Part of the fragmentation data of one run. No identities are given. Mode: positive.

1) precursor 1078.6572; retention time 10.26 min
362.932 [147]
401.931 [101]
430.911 [130]
445.349 [116]
533.258 [105]
592.153 [103]
657.302 [1000]
658.307 [672]
659.308 [111]
940.827 [105]

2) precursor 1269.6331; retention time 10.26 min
226.953 [108]
634.314 [160]
635.322 [1000]
636.325 [629]
637.329 [89]
657.305 [193]
670.316 [82]
721.754 [90]
1169.661 [87]
1198.962 [82]

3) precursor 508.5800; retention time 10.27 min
203.047 [49]
228.136 [63]
306.900 [55]
351.200 [50]
370.292 [52]
381.199 [62]
388.852 [60]
444.345 [57]
489.821 [54]
508.580 [1000]

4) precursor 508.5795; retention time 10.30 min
95.086 [76]
252.882 [83]
259.203 [72]
271.316 [125]
285.182 [83]
308.900 [74]
356.964 [72]
414.785 [77]
506.523 [122]
508.582 [1000]

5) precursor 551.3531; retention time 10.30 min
226.950 [104]
248.963 [104]
271.155 [93]
317.132 [95]
333.220 [106]
481.262 [164]
547.336 [114]
549.411 [95]
549.629 [95]
551.352 [1000]

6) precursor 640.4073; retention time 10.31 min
200.954 [257]
265.969 [234]
283.268 [252]
307.150 [257]
437.161 [486]
459.310 [238]
637.350 [385]
637.499 [266]
638.535 [294]
640.412 [1000]

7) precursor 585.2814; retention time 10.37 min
158.965 [44]
185.091 [34]
242.930 [39]
314.967 [33]
434.428 [33]
451.221 [36]
539.245 [42]
552.849 [39]
583.309 [49]
585.283 [1000]

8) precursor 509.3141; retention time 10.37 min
226.952 [133]
254.286 [140]
306.894 [113]
324.357 [87]
425.193 [87]
457.445 [96]
507.329 [285]
507.434 [125]
507.798 [166]
509.312 [1000]

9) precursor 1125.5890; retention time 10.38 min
226.952 [25]
430.913 [29]
562.293 [156]
563.301 [1000]
564.304 [367]
565.305 [68]
585.279 [25]

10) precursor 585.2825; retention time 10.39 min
185.886 [21]
379.940 [23]
414.307 [23]
445.196 [26]
455.213 [26]
558.215 [26]
579.538 [22]
583.254 [27]
583.331 [37]
585.284 [1000]

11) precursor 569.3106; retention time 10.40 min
226.949 [419]
294.940 [166]
362.928 [168]
363.924 [184]
430.912 [186]
565.308 [149]
566.306 [660]
566.382 [180]
567.319 [190]
569.315 [1000]

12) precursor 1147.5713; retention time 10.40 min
158.970 [75]
226.948 [222]
362.922 [79]
521.376 [77]
585.284 [1000]
586.284 [274]
587.284 [168]
596.350 [86]
603.927 [79]
922.900 [84]

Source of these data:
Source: Cyanobacteria
Mass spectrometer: maXis
Preparation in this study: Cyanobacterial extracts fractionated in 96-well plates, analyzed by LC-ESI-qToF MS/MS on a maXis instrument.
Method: LC-ESI-qToF MS/MS, maXis
Data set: Cyanobacteria
